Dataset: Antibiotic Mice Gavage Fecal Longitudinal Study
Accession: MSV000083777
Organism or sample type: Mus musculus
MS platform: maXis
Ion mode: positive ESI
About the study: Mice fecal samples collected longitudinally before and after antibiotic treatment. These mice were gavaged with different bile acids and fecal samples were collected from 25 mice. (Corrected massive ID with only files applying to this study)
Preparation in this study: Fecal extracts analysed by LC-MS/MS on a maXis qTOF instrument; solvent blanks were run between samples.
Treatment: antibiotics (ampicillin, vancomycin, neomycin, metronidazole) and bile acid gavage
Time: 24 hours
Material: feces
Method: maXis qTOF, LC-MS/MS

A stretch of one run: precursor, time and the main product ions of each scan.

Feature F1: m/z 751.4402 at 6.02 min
108.0119 / 48;
121.0968 / 37;
130.0677 / 34;
136.0748 / 32;
139.1060 / 35;
148.0078 / 44;
151.0749 / 41;
159.0881 / 57;
161.0958 / 52;
177.0439 / 40;
203.1322 / 38;
213.1247 / 41;
221.0817 / 34;
238.1672 / 33;
251.1680 / 35;
295.2266 / 33;
299.1935 / 40;
303.1918 / 32;
331.1865 / 40;
337.2369 / 67;
337.2870 / 37;
351.2208 / 34;
379.2950 / 37;
383.2499 / 101;
388.1755 / 38;
426.3232 / 36;
437.1923 / 999;
437.2646 / 35;
438.2002 / 373;
438.2956 / 37;
439.1902 / 50;
445.2180 / 40;
578.3348 / 42;
604.8378 / 34;
746.3401 / 33;
751.4345 / 52

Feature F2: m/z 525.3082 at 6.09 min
93.0716 / 44;
116.0693 / 42;
121.1021 / 22;
123.0453 / 23;
135.0782 / 21;
147.0460 / 22;
147.1138 / 43;
150.1276 / 21;
156.0812 / 35;
167.0818 / 22;
169.1048 / 22;
184.0753 / 999;
185.0796 / 168;
186.0867 / 23;
199.1580 / 21;
211.1320 / 20;
221.0809 / 21;
235.0966 / 21;
269.1190 / 27;
269.1621 / 274;
270.1689 / 102;
290.1373 / 21;
297.1572 / 90;
298.1568 / 50;
327.1762 / 30;
335.2691 / 21;
466.3065 / 21

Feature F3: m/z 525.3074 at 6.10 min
86.0988 / 30;
105.0734 / 46;
116.0687 / 28;
120.0553 / 30;
145.0999 / 27;
149.1331 / 40;
161.0939 / 30;
163.1429 / 32;
165.0912 / 31;
173.0920 / 39;
184.0758 / 999;
185.0787 / 182;
198.9722 / 37;
199.1746 / 31;
219.0248 / 33;
227.1723 / 30;
229.1723 / 33;
231.1712 / 27;
243.1463 / 31;
263.1929 / 27;
267.1331 / 28;
269.1055 / 30;
269.1634 / 392;
272.1418 / 32;
276.0786 / 32;
276.1993 / 30;
279.2262 / 35;
288.1750 / 27;
297.1635 / 97;
298.1584 / 39;
327.1802 / 46;
347.2091 / 48;
378.1505 / 27;
409.1710 / 30;
413.2117 / 32;
425.2384 / 28

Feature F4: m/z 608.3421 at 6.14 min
109.1033 / 99;
121.1005 / 67;
123.1179 / 113;
141.0162 / 206;
145.1066 / 108;
149.1373 / 137;
149.8074 / 74;
151.0765 / 68;
165.0915 / 999;
166.0984 / 72;
167.0710 / 308;
172.1151 / 100;
175.0673 / 71;
175.1021 / 83;
177.0571 / 111;
177.1264 / 68;
179.0458 / 70;
183.1045 / 87;
187.1476 / 120;
191.1080 / 146;
191.1568 / 78;
193.1248 / 102;
205.1278 / 99;
253.1672 / 89;
269.1880 / 218;
273.1772 / 104;
299.1737 / 94;
311.2183 / 72;
381.3148 / 124;
394.3484 / 93;
413.3418 / 101;
418.3359 / 88;
429.2289 / 68;
431.3149 / 349;
445.3639 / 78;
474.7284 / 75

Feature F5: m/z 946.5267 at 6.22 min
116.0716 / 176;
229.1551 / 536;
263.1389 / 999;
264.1385 / 168;
287.1753 / 186;
315.1694 / 447;
384.2271 / 216;
410.2442 / 112;
412.2204 / 571;
413.2231 / 181;
428.2523 / 401;
429.2573 / 122;
438.2427 / 175;
456.2501 / 243;
462.2384 / 714;
463.2410 / 307;
525.3051 / 611;
526.3112 / 236;
541.3438 / 379;
542.3396 / 129;
569.3331 / 814;
570.3386 / 340;
577.3015 / 975;
578.3094 / 460;
603.3168 / 303;
640.3704 / 202;
684.3970 / 298;
685.3973 / 115;
688.4022 / 124;
716.3974 / 833;
717.4048 / 366;
718.3862 / 202;
831.4661 / 972;
832.4688 / 343;
833.4703 / 183;
946.5283 / 250

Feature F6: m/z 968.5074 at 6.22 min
110.0644 / 18;
133.0642 / 44;
165.1644 / 17;
193.0977 / 18;
209.1860 / 16;
222.1956 / 19;
229.1483 / 21;
251.0948 / 15;
251.2015 / 20;
267.2739 / 17;
282.0545 / 15;
291.1313 / 17;
367.1649 / 32;
386.0593 / 18;
405.2516 / 14;
422.2616 / 16;
458.3558 / 14;
470.2683 / 15;
485.2968 / 16;
497.1780 / 14;
549.2678 / 23;
571.3046 / 14;
574.1373 / 22;
595.2788 / 30;
667.3150 / 19;
686.3666 / 18;
853.4516 / 27;
854.4567 / 18;
862.3624 / 21;
863.4864 / 21;
864.0587 / 17;
871.4467 / 17;
925.4984 / 25;
968.5102 / 999

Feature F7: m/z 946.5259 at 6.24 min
116.0710 / 247;
229.1534 / 453;
263.1395 / 999;
264.1433 / 173;
287.1753 / 220;
315.1703 / 617;
316.1741 / 117;
384.2285 / 178;
410.2428 / 130;
412.2237 / 552;
413.2286 / 148;
428.2555 / 319;
429.2629 / 175;
438.2404 / 153;
456.2486 / 268;
462.2400 / 914;
463.2432 / 301;
497.3112 / 157;
525.3082 / 496;
526.3044 / 157;
541.3376 / 436;
551.3270 / 129;
569.3365 / 675;
570.3363 / 255;
577.3020 / 811;
578.3052 / 220;
603.3141 / 282;
640.3716 / 151;
684.3958 / 170;
685.3904 / 132;
716.4055 / 600;
717.4089 / 255;
718.4022 / 190;
831.4674 / 398;
832.4734 / 230;
946.5217 / 144

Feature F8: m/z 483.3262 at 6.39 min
86.0979 / 50;
104.1077 / 169;
124.9995 / 61;
184.0726 / 999;
185.0775 / 59;
258.1129 / 24;
308.2951 / 252;
309.3019 / 128

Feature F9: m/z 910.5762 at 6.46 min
86.0953 / 47;
104.1070 / 281;
105.1110 / 39;
155.0521 / 29;
173.0822 / 33;
184.0487 / 26;
195.1172 / 33;
203.1521 / 26;
467.2742 / 27;
483.2451 / 222;
484.2539 / 45;
502.3269 / 43;
520.2271 / 45;
520.2921 / 41;
520.3420 / 105;
521.3284 / 34;
522.3545 / 38;
542.0930 / 33;
542.2299 / 64;
542.3215 / 999;
543.3254 / 218;
544.3214 / 34;
578.2613 / 28;
597.3779 / 26;
661.2562 / 28

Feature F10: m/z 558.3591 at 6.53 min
108.0854 / 48;
116.0757 / 80;
121.1057 / 56;
123.0453 / 999;
140.0730 / 67;
141.0211 / 60;
147.0439 / 213;
151.0071 / 50;
151.0757 / 48;
161.1351 / 75;
163.0786 / 81;
165.0884 / 104;
173.1346 / 60;
175.0772 / 119;
177.1241 / 58;
184.0719 / 71;
185.1360 / 88;
187.0746 / 51;
191.1104 / 59;
191.1659 / 53;
219.0677 / 64;
220.0402 / 52;
223.1324 / 55;
272.1296 / 51;
274.2133 / 48;
291.0924 / 49;
333.1645 / 50;
333.1928 / 67;
333.2427 / 353;
334.2414 / 109;
347.2938 / 236;
348.2936 / 67;
365.3050 / 95;
366.3170 / 75;
371.2977 / 81;
401.3026 / 56

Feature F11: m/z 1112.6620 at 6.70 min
104.1071 / 40;
184.0769 / 50;
496.2425 / 32;
496.3389 / 999;
497.3465 / 347;
498.3394 / 39;
518.3201 / 197;
519.3278 / 93

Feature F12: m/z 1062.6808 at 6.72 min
104.1065 / 42;
159.0857 / 21;
184.0750 / 131;
224.0781 / 22;
323.2158 / 22;
339.2991 / 30;
392.2827 / 24;
462.2995 / 21;
480.3036 / 113;
482.3153 / 23;
485.2572 / 21;
485.3014 / 23;
496.2632 / 57;
496.3415 / 999;
497.3417 / 261;
498.3537 / 81;
518.3256 / 97;
519.3300 / 25;
619.2462 / 23;
935.4898 / 27

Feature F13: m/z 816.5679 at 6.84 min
86.0967 / 40;
104.1074 / 407;
133.0826 / 26;
184.0709 / 91;
187.1168 / 20;
207.0538 / 23;
223.1391 / 26;
231.1796 / 21;
240.1384 / 23;
281.1436 / 22;
329.1202 / 27;
340.2926 / 23;
349.3080 / 25;
361.2195 / 28;
432.2286 / 24;
459.2457 / 28;
485.2068 / 44;
485.2625 / 411;
486.2109 / 21;
486.2724 / 93;
496.3435 / 23;
518.3130 / 28;
522.3585 / 35;
544.2299 / 24;
544.3371 / 999;
545.2776 / 30;
545.3404 / 280;
546.3463 / 68;
574.3431 / 22;
613.1310 / 21

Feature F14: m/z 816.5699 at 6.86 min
97.0974 / 50;
104.1086 / 423;
121.1005 / 49;
149.0253 / 57;
149.1312 / 64;
165.0872 / 51;
177.0509 / 49;
184.0736 / 127;
193.1186 / 47;
279.2191 / 56;
295.2220 / 55;
333.2319 / 52;
357.2103 / 48;
485.2624 / 352;
486.2757 / 230;
487.2592 / 108;
489.2382 / 47;
518.3184 / 150;
519.3232 / 70;
544.3347 / 999;
545.3446 / 360;
546.3401 / 119;
567.2429 / 54;
813.5543 / 53

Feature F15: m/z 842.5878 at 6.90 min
104.1068 / 189;
485.2639 / 199;
486.2688 / 60;
522.3577 / 34;
544.3371 / 999;
545.3431 / 325;
546.3474 / 70

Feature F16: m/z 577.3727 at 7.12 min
105.0753 / 29;
109.0681 / 35;
111.1162 / 64;
113.0229 / 45;
137.0596 / 999;
138.0603 / 137;
141.0151 / 89;
149.0547 / 43;
159.0334 / 35;
161.0597 / 350;
163.0757 / 92;
173.0932 / 47;
177.0905 / 606;
178.0959 / 47;
187.0737 / 33;
191.1056 / 236;
192.1104 / 33;
193.1113 / 31;
201.0920 / 58;
203.0224 / 31;
203.0689 / 220;
205.1226 / 50;
219.0639 / 46;
231.0617 / 34;
232.0684 / 33;
233.0791 / 143;
234.0826 / 39;
277.0756 / 89;
279.0868 / 45;
301.1352 / 56;
301.2560 / 30;
385.3412 / 38;
466.3482 / 136;
467.3447 / 44;
477.3415 / 34;
541.3458 / 38

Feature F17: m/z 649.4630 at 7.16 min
104.1029 / 49;
110.0739 / 42;
116.0731 / 49;
134.0928 / 45;
135.0772 / 75;
149.0962 / 40;
151.0802 / 40;
155.0929 / 40;
169.1053 / 40;
177.1597 / 63;
181.1205 / 69;
191.1081 / 43;
201.1639 / 70;
217.1034 / 45;
220.0800 / 59;
225.1588 / 40;
227.1335 / 52;
233.1395 / 49;
241.1610 / 45;
242.1960 / 40;
267.1833 / 42;
270.2431 / 46;
271.1803 / 44;
278.2180 / 52;
316.2340 / 40;
335.2118 / 48;
336.2259 / 80;
337.2302 / 97;
338.1691 / 42;
353.2657 / 75;
470.3276 / 108;
471.3445 / 72;
514.2211 / 40;
646.3171 / 45;
649.4639 / 999

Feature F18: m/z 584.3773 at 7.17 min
95.0865 / 52;
97.1002 / 52;
123.0431 / 127;
135.0440 / 58;
135.0941 / 58;
135.1180 / 66;
143.1251 / 47;
149.0621 / 47;
149.1309 / 41;
163.0726 / 56;
166.1024 / 45;
178.0914 / 54;
187.0387 / 43;
189.1232 / 44;
190.0593 / 42;
194.1272 / 43;
199.1053 / 45;
210.9507 / 46;
216.0787 / 42;
243.2111 / 52;
283.1753 / 47;
307.2574 / 49;
308.2258 / 57;
375.3268 / 74;
391.3211 / 999;
392.3211 / 158;
398.3121 / 44;
456.3217 / 49;
457.3292 / 42;
458.3327 / 52;
468.3134 / 49;
505.3349 / 42;
518.1682 / 48;
557.9381 / 55;
557.9977 / 47;
582.4095 / 42

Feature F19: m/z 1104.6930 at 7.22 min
104.1132 / 22;
198.0499 / 21;
207.0782 / 21;
215.1414 / 21;
216.0621 / 29;
341.2604 / 22;
341.3052 / 271;
342.3164 / 21;
420.2185 / 24;
421.2848 / 22;
464.3088 / 160;
464.3541 / 36;
482.3249 / 999;
483.3305 / 338;
484.3241 / 26;
626.2259 / 27;
667.0741 / 20

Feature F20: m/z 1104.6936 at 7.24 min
175.1283 / 34;
260.0668 / 31;
291.1020 / 58;
341.3070 / 168;
342.3073 / 80;
430.3369 / 32;
464.3143 / 77;
465.3115 / 62;
482.3216 / 999;
483.3241 / 183;
484.3482 / 40;
504.3102 / 40;
517.3712 / 29;
520.2936 / 31;
524.3774 / 31;
542.4324 / 31;
579.3527 / 28

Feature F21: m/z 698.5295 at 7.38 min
149.1334 / 27;
160.1209 / 21;
264.2007 / 21;
306.2752 / 27;
346.2697 / 999;
347.2176 / 134;
347.2755 / 252;
348.2282 / 36;
348.2753 / 22;
349.2336 / 30;
375.2468 / 182;
376.2509 / 66;
377.2627 / 25;
399.3274 / 22;
654.4485 / 24;
696.4896 / 22

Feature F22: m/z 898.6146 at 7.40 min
104.1081 / 257;
133.0951 / 32;
151.0057 / 31;
184.0713 / 47;
261.1400 / 57;
334.1275 / 39;
372.3091 / 55;
378.2713 / 34;
487.2701 / 159;
488.2873 / 99;
489.1607 / 34;
524.2432 / 31;
546.3522 / 999;
547.3678 / 159;
681.1614 / 42

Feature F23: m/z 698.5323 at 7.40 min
98.0668 / 43;
135.1189 / 44;
151.1096 / 33;
162.1377 / 35;
177.0492 / 53;
179.1697 / 36;
204.0961 / 71;
230.1596 / 35;
232.1963 / 35;
306.2780 / 37;
307.2813 / 37;
331.2190 / 41;
346.2726 / 999;
347.1400 / 32;
347.2199 / 318;
347.2795 / 277;
348.2144 / 34;
348.2796 / 59;
349.1355 / 37;
349.2255 / 61;
375.2498 / 343;
376.2633 / 56;
379.2506 / 35;
546.3609 / 49;
547.3926 / 35;
554.4368 / 130;
555.4356 / 66;
695.4012 / 34;
696.5168 / 63

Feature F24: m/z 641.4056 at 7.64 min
141.0010 / 65;
141.0805 / 44;
147.1176 / 48;
159.1108 / 52;
160.1060 / 49;
161.0928 / 46;
165.0915 / 999;
166.0926 / 99;
167.0965 / 118;
175.1127 / 51;
181.0129 / 83;
189.1109 / 55;
195.0627 / 49;
201.1266 / 46;
217.0327 / 247;
220.1259 / 75;
220.9980 / 53;
223.1493 / 52;
229.1926 / 48;
263.1433 / 52;
333.2420 / 258;
334.2472 / 121;
401.3528 / 44;
430.3634 / 63;
448.3472 / 56;
463.3505 / 44;
465.3081 / 80;
465.3706 / 148;
466.3744 / 143;
467.4039 / 46;
469.3647 / 139;
470.2967 / 46;
488.3439 / 55;
625.3848 / 45;
641.3991 / 89

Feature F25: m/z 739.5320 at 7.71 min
87.0437 / 98;
111.1122 / 65;
116.0699 / 84;
120.0821 / 63;
147.1172 / 113;
175.1451 / 72;
177.0564 / 75;
191.0092 / 68;
198.0643 / 96;
201.0081 / 60;
215.0710 / 64;
222.1306 / 65;
227.1225 / 59;
243.0302 / 78;
246.2165 / 75;
263.2379 / 134;
300.1060 / 70;
306.2716 / 152;
308.3060 / 60;
313.2744 / 65;
316.1107 / 60;
327.0813 / 59;
335.1635 / 99;
336.1613 / 59;
337.2879 / 121;
338.2725 / 94;
349.0695 / 57;
383.2126 / 74;
385.2725 / 65;
402.2770 / 65;
411.1830 / 63;
411.2142 / 75;
415.2684 / 80;
476.3063 / 64;
657.4880 / 62;
739.5235 / 999

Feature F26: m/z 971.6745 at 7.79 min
107.0854 / 41;
136.0701 / 40;
161.1214 / 40;
177.0924 / 41;
199.0206 / 999;
200.0231 / 147;
217.0305 / 38;
261.2212 / 46;
263.8968 / 38;
279.2282 / 43;
291.2236 / 37;
305.1034 / 40;
377.2688 / 187;
378.2599 / 76;
398.3309 / 51;
419.2800 / 37;
441.3192 / 38;
451.2228 / 38;
459.3908 / 65;
616.4311 / 63;
617.3305 / 55;
617.3956 / 491;
618.3494 / 37;
618.4031 / 151;
619.3945 / 58;
689.8619 / 43;
803.4453 / 45;
967.7388 / 37;
969.5081 / 50

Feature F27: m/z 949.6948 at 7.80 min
81.0679 / 61;
95.0863 / 46;
125.0949 / 36;
135.1187 / 47;
141.1097 / 40;
159.0270 / 70;
163.1491 / 37;
164.1495 / 45;
175.1459 / 63;
179.1767 / 50;
189.1668 / 77;
190.1675 / 70;
193.1930 / 45;
203.1842 / 57;
215.1808 / 66;
229.1948 / 102;
243.2084 / 72;
245.2229 / 91;
246.2308 / 39;
259.1994 / 45;
263.2377 / 117;
285.2628 / 62;
299.2759 / 77;
301.2858 / 37;
337.2717 / 84;
353.0641 / 41;
355.2857 / 73;
382.3737 / 58;
383.2996 / 37;
383.3676 / 999;
384.3677 / 316;
401.3795 / 138;
559.3903 / 37;
578.4055 / 48;
599.4218 / 38;
945.5790 / 40

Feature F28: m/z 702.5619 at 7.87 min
86.0332 / 25;
89.0622 / 26;
175.0745 / 22;
177.0519 / 24;
184.0695 / 44;
189.0863 / 23;
263.2013 / 24;
277.2231 / 22;
296.9959 / 26;
306.2726 / 26;
330.1693 / 20;
347.1916 / 24;
347.2585 / 22;
348.2847 / 999;
349.2909 / 330;
350.2919 / 87;
351.2534 / 28;
377.2225 / 42;
377.2668 / 430;
378.2632 / 90;
379.2669 / 26;
410.2058 / 20;
491.4202 / 21;
537.2759 / 22;
699.3766 / 21

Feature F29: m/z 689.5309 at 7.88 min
86.1011 / 22;
331.2254 / 59;
332.2283 / 59;
335.2131 / 23;
335.2528 / 263;
336.2637 / 45;
359.2577 / 20;
377.2667 / 999;
378.2698 / 235;
379.2683 / 51;
687.4697 / 29

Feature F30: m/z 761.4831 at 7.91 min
140.0732 / 38;
157.0735 / 29;
175.1518 / 31;
184.0705 / 171;
194.1097 / 34;
232.1922 / 31;
267.1095 / 33;
284.2851 / 33;
395.3329 / 38;
423.3367 / 33;
459.2806 / 30;
465.1962 / 42;
529.2239 / 31;
664.4294 / 68;
665.4150 / 62;
666.4416 / 41;
717.4468 / 34;
745.3431 / 33;
747.4577 / 41;
759.4560 / 45;
761.4846 / 999

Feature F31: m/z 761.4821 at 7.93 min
109.0998 / 22;
147.0986 / 13;
167.0975 / 13;
183.1024 / 12;
184.0715 / 83;
191.1310 / 16;
213.1017 / 13;
220.1455 / 12;
240.2390 / 13;
263.1460 / 17;
335.2812 / 16;
353.2339 / 13;
358.1746 / 14;
361.2848 / 13;
366.1017 / 14;
398.2142 / 14;
403.2795 / 13;
404.2739 / 17;
417.2900 / 16;
460.3569 / 18;
475.1933 / 13;
509.3683 / 24;
517.3649 / 21;
626.4352 / 17;
630.3864 / 12;
646.4065 / 14;
646.4605 / 13;
647.4177 / 21;
647.4630 / 16;
664.4384 / 30;
665.4344 / 61;
695.3703 / 13;
718.4601 / 21;
743.4814 / 14;
759.4641 / 27;
761.4822 / 999

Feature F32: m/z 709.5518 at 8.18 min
132.1035 / 44;
133.0833 / 52;
144.0831 / 55;
212.1464 / 42;
246.0986 / 40;
296.1696 / 38;
338.2378 / 57;
338.2951 / 42;
347.2097 / 40;
349.2191 / 71;
353.2653 / 999;
354.2723 / 125;
355.2771 / 38;
366.1894 / 38;
377.2638 / 87;
378.2711 / 54;
379.2837 / 673;
380.2890 / 220;
382.2417 / 38;
598.4156 / 49;
625.3368 / 43;
706.5068 / 46;
707.4538 / 63

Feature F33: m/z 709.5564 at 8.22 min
136.0753 / 65;
145.8780 / 43;
150.0683 / 51;
191.1263 / 41;
209.1294 / 53;
219.1555 / 47;
222.1435 / 41;
254.1429 / 52;
266.1479 / 52;
275.1942 / 45;
294.2134 / 40;
305.0959 / 42;
335.3414 / 42;
336.2262 / 50;
349.2052 / 98;
349.2662 / 57;
351.2382 / 52;
353.2654 / 999;
354.2706 / 78;
355.2774 / 94;
377.2638 / 92;
379.2807 / 617;
380.2860 / 99;
381.2914 / 46;
443.3142 / 41;
461.3709 / 41;
707.4709 / 106

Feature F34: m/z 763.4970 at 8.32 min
109.0631 / 32;
110.0744 / 40;
146.1221 / 35;
146.9809 / 66;
163.0735 / 31;
165.1259 / 35;
175.1046 / 29;
181.1335 / 34;
184.0530 / 29;
184.0767 / 51;
185.0751 / 53;
191.1051 / 35;
203.1716 / 29;
209.1223 / 32;
211.1333 / 32;
273.2291 / 30;
279.2231 / 35;
313.0168 / 28;
325.2030 / 33;
365.1751 / 39;
379.2838 / 78;
380.2916 / 37;
404.2736 / 28;
485.2456 / 30;
567.2767 / 32;
620.4523 / 37;
621.4190 / 33;
642.4862 / 50;
666.4351 / 84;
668.4480 / 40;
745.4978 / 37;
761.4512 / 81;
763.4965 / 999

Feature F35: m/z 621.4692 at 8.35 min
97.1059 / 71;
148.0151 / 69;
171.1178 / 64;
177.0542 / 105;
182.9727 / 76;
184.9657 / 74;
185.0964 / 65;
191.1742 / 84;
204.9749 / 72;
242.0903 / 79;
247.9380 / 112;
291.9359 / 84;
307.2233 / 100;
309.1891 / 93;
331.9327 / 72;
331.9612 / 65;
333.9503 / 119;
337.2340 / 555;
338.2426 / 116;
351.9643 / 126;
352.9533 / 73;
393.9844 / 164;
413.9748 / 149;
415.9792 / 174;
455.9926 / 342;
457.9754 / 100;
475.9873 / 149;
477.9926 / 226;
539.9279 / 69;
540.0060 / 999;
541.0209 / 94;
558.0179 / 348;
559.0085 / 133;
565.3312 / 65;
618.3721 / 85;
621.4728 / 700

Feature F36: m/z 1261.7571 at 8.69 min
186.0714 / 25;
204.0858 / 159;
366.1394 / 999;
367.1474 / 127;
368.1459 / 37;
572.5173 / 63

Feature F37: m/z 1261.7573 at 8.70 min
126.0543 / 28;
186.0778 / 65;
204.0860 / 178;
366.0622 / 24;
366.1398 / 999;
367.1425 / 197;
368.1342 / 21;
572.5212 / 30

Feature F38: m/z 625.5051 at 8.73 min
99.0816 / 35;
103.0759 / 34;
107.0856 / 53;
109.1012 / 42;
117.0204 / 36;
118.0814 / 39;
128.0804 / 41;
146.1101 / 41;
155.1004 / 38;
159.1163 / 49;
171.0575 / 48;
177.0530 / 77;
187.0381 / 35;
211.1731 / 38;
212.9266 / 44;
243.1629 / 37;
250.1181 / 35;
261.2169 / 42;
267.9355 / 33;
279.2299 / 114;
331.9413 / 35;
443.2175 / 33;
455.9887 / 34;
476.0079 / 75;
477.9904 / 34;
478.9785 / 34;
539.9462 / 42;
540.0049 / 102;
540.9587 / 51;
541.0121 / 33;
558.0060 / 71;
621.9371 / 102;
622.0296 / 999;
622.4694 / 40;
623.0354 / 336;
623.4202 / 80

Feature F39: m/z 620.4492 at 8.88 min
93.0722 / 120;
109.0591 / 104;
109.0988 / 104;
130.0753 / 107;
135.1224 / 111;
163.0239 / 106;
177.0553 / 172;
215.1772 / 104;
224.0783 / 124;
240.0519 / 120;
255.2027 / 129;
285.1469 / 118;
311.0023 / 138;
315.1623 / 104;
319.2218 / 294;
320.2367 / 244;
321.2404 / 703;
322.2506 / 270;
331.9461 / 317;
353.9535 / 208;
354.9420 / 141;
393.9724 / 106;
411.9970 / 186;
413.9759 / 331;
415.9309 / 159;
433.9788 / 172;
455.9849 / 158;
457.9861 / 197;
475.9666 / 136;
476.0023 / 430;
477.9870 / 455;
540.0137 / 999;
557.9393 / 175;
558.0208 / 156;
617.4052 / 106;
617.4744 / 244

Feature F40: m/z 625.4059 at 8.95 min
133.0745 / 45;
147.1150 / 46;
165.0852 / 46;
167.9267 / 30;
177.1555 / 36;
191.1833 / 33;
205.2046 / 34;
217.0313 / 32;
279.2233 / 67;
287.9381 / 35;
289.9437 / 38;
290.9926 / 35;
292.9332 / 30;
296.1760 / 31;
351.9619 / 86;
352.1389 / 38;
385.2821 / 32;
391.3124 / 34;
393.9663 / 36;
413.9788 / 100;
449.3789 / 64;
455.9837 / 50;
477.9923 / 62;
478.9908 / 48;
540.0157 / 130;
558.0168 / 58;
610.4601 / 33;
622.0299 / 999;
622.4011 / 37;
623.0292 / 238;
623.4525 / 36
